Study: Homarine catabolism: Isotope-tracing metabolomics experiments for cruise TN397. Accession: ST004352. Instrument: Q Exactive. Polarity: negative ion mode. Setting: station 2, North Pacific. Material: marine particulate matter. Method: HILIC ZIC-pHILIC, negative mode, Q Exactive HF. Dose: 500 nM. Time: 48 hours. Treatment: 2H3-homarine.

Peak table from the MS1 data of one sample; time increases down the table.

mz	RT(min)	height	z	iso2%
115.006	22.22	6.3e4	-	-
180.077	22.26	5.9e4	-	-
132.983	22.27	6.0e5	-	-
207.953	22.27	5.0e4	-	-
148.062	22.27	4.4e4	-	-
68.024	22.29	8.3e4	-	-
114.055	22.29	4.9e4	-	-
111.019	22.30	2.7e5	-	-
93.019	22.30	8.4e4	-	-
95.060	22.30	7.2e4	-	-
157.011	22.30	5.7e4	-	-
103.029	22.30	4.4e4	-	-
105.045	22.32	5.5e5	-	-
61.002	22.32	1.0e5	-	-
147.056	22.32	6.8e4	-	-
214.080	22.33	7.9e4	-	-
61.001	22.36	5.5e5	-	-
215.074	22.36	1.1e5	-	-
61.004	22.36	8.7e4	-	-
164.065	22.36	6.7e4	-	-
205.159	22.36	5.2e4	-	-
176.065	22.36	4.9e4	-	-
168.077	22.36	4.6e4	-	-
185.046	22.36	4.6e4	-	-
117.020	22.43	1.1e5	-	-
170.047	22.43	5.3e4	-	-
199.062	22.43	4.7e4	-	-
73.016	22.44	3.5e5	-	-
187.062	22.44	1.9e5	-	-
210.059	22.44	1.5e5	-	-
61.998	22.44	1.1e5	-	-
79.029	22.44	1.1e5	-	-
142.040	22.44	9.4e4	-	-
93.045	22.44	7.6e4	-	-
99.055	22.44	7.0e4	-	-
167.057	22.44	5.7e4	-	-
122.071	22.44	5.5e4	-	-
132.039	22.44	5.4e4	-	-
88.987	22.44	5.1e4	-	-
207.953	22.44	4.7e4	-	-
61.017	22.46	4.8e5	-	-
177.078	22.46	1.9e5	-	-
141.001	22.46	1.0e5	-	-
61.027	22.46	9.9e4	-	-
158.046	22.46	8.8e4	-	-
66.017	22.46	7.3e4	-	-
190.062	22.46	5.5e4	-	-
228.070	22.46	4.8e4	-	-
158.035	22.47	6.9e4	-	-
146.046	22.47	5.3e4	-	-
61.009	22.49	1.8e5	-	-
201.078	22.49	1.1e5	-	-
196.062	22.49	5.6e4	-	-
169.051	22.49	5.3e4	-	-
139.014	22.49	5.0e4	-	-
61.017	22.50	5.7e5	-	-
98.966	22.50	5.5e5	-	-
114.055	22.52	4.6e4	-	-
211.073	22.53	4.9e4	-	-
61.036	22.55	9.7e4	-	-
131.043	22.55	4.4e4	-	-
116.024	22.56	2.5e5	-	-
108.056	22.56	1.4e5	-	-
148.062	22.56	5.0e4	-	-
103.039	22.56	4.5e4	-	-
82.040	22.58	6.2e5	-	-
124.051	22.58	4.9e5	-	-
147.067	22.58	2.6e5	-	-
138.066	22.58	2.4e5	-	-
114.019	22.58	2.1e5	-	-
174.067	22.58	8.9e4	-	-
146.054	22.58	7.1e4	-	-
143.035	22.58	7.0e4	-	-
157.011	22.58	6.4e4	-	-
77.013	22.58	5.1e4	-	-
178.073	22.58	5.0e4	-	-
69.016	22.63	6.6e4	-	-
119.043	22.63	5.5e4	-	-
142.061	22.63	5.4e4	-	-
116.079	22.63	5.2e4	-	-
61.004	22.63	5.2e4	-	-
131.035	22.67	5.3e5	-	-
133.051	22.67	4.0e5	-	-
159.067	22.67	3.3e5	-	-
110.043	22.67	1.9e5	-	-
127.050	22.67	1.7e5	-	-
117.020	22.67	1.4e5	-	-
108.039	22.67	1.2e5	-	-
220.084	22.67	7.5e4	-	-
66.017	22.67	7.0e4	-	-
225.089	22.67	6.5e4	-	-
93.020	22.67	6.0e4	-	-
156.041	22.67	5.3e4	-	-
207.088	22.67	5.2e4	-	-
176.082	22.67	5.2e4	-	-
180.041	22.67	4.8e4	-	-
181.073	22.67	4.5e4	-	-
110.035	22.69	5.8e5	-	-
111.055	22.69	4.7e5	-	-
226.054	22.69	2.8e5	-	-
67.029	22.69	2.5e5	-	-
189.078	22.69	2.3e5	-	-
144.056	22.69	1.8e5	-	-
137.046	22.69	1.5e5	-	-
191.093	22.69	7.6e4	-	-
123.030	22.69	7.5e4	-	-
135.038	22.69	6.7e4	-	-
199.062	22.69	6.2e4	-	-
230.104	22.69	5.5e4	-	-
217.073	22.69	5.5e4	-	-
164.057	22.69	5.3e4	-	-
153.066	22.69	4.6e4	-	-
255.233	22.72	4.4e4	-	-
202.073	22.73	1.5e5	-	-
117.045	22.73	8.9e4	-	-
61.027	22.73	7.2e4	-	-
80.024	22.73	6.2e4	-	-
113.023	22.73	5.0e4	-	-
272.924	22.73	4.5e4	-	-
137.071	22.73	4.4e4	-	-
76.987	22.75	6.1e5	-	-
200.094	22.75	5.5e4	-	-
107.024	22.77	5.9e5	1	-
93.008	22.77	5.6e5	-	-
130.040	22.77	4.3e5	-	-
118.004	22.77	6.6e4	-	-
172.051	22.77	6.5e4	-	-
115.006	22.77	6.0e4	-	-
194.057	22.77	5.0e4	-	-
143.045	22.77	4.8e4	-	-
108.019	22.78	5.1e5	-	-
123.055	22.78	4.4e5	-	-
118.040	22.78	4.2e5	-	-
146.035	22.78	2.3e5	-	-
94.004	22.78	1.6e5	-	-
135.055	22.78	1.4e5	-	-
165.077	22.78	1.1e5	-	-
92.013	22.78	8.4e4	-	-
162.030	22.78	7.4e4	-	-
61.004	22.78	7.0e4	-	-
176.057	22.78	6.2e4	-	-
158.072	22.78	5.8e4	-	-
155.035	22.78	5.5e4	-	-
94.040	22.80	9.1e4	-	-
126.019	22.80	5.2e4	-	-
144.019	22.81	5.2e4	-	-
214.080	22.83	7.7e4	-	-
232.084	22.83	4.8e4	-	-
119.035	22.84	7.4e4	-	-
168.077	22.84	5.5e4	-	-
61.017	22.86	6.0e5	-	-
162.078	22.91	6.6e4	-	-
217.073	22.91	5.0e4	-	-
167.046	22.91	4.5e4	-	-
143.045	22.91	4.4e4	-	-
89.013	22.92	2.2e5	-	-
61.009	22.92	1.5e5	-	-
117.020	22.92	1.2e5	-	-
93.028	22.92	5.9e4	-	-
218.068	22.92	5.4e4	-	-
107.037	23.00	6.5e4	-	-
144.974	23.01	4.6e4	-	-
185.046	23.03	4.5e4	-	-
61.037	23.04	6.0e4	-	-
61.004	23.08	6.6e4	-	-
134.960	23.09	1.2e5	-	-
61.027	23.09	8.7e4	-	-
82.040	23.12	5.3e5	-	-
149.046	23.12	3.1e5	-	-
134.071	23.12	1.5e5	-	-
61.036	23.12	9.8e4	-	-
121.003	23.12	5.9e4	-	-
125.071	23.12	5.9e4	-	-
232.084	23.12	5.9e4	-	-
99.008	23.12	5.5e4	-	-
206.068	23.12	5.5e4	-	-
135.038	23.12	5.1e4	-	-
93.019	23.12	4.9e4	-	-
108.027	23.12	4.5e4	-	-
123.055	23.14	3.5e5	-	-
130.040	23.14	3.5e5	-	-
94.029	23.14	2.7e5	-	-
100.039	23.14	1.7e5	-	-
104.024	23.14	1.5e5	-	-
96.976	23.14	6.5e4	-	-
61.017	23.17	3.5e5	-	-
228.070	23.17	4.9e4	-	-
117.091	23.18	4.4e4	-	-
124.039	23.22	4.8e4	-	-
120.971	23.26	5.2e4	-	-
117.003	23.28	5.0e4	-	-
134.981	23.29	2.5e5	1	-
200.057	23.36	5.8e4	-	-
180.041	23.36	5.6e4	-	-
217.073	23.36	5.3e4	-	-
68.024	23.36	4.8e4	-	-
191.975	23.37	8.2e4	-	-
190.918	23.37	4.9e4	-	-
133.984	23.39	2.5e5	-	-
263.912	23.39	5.5e4	-	-
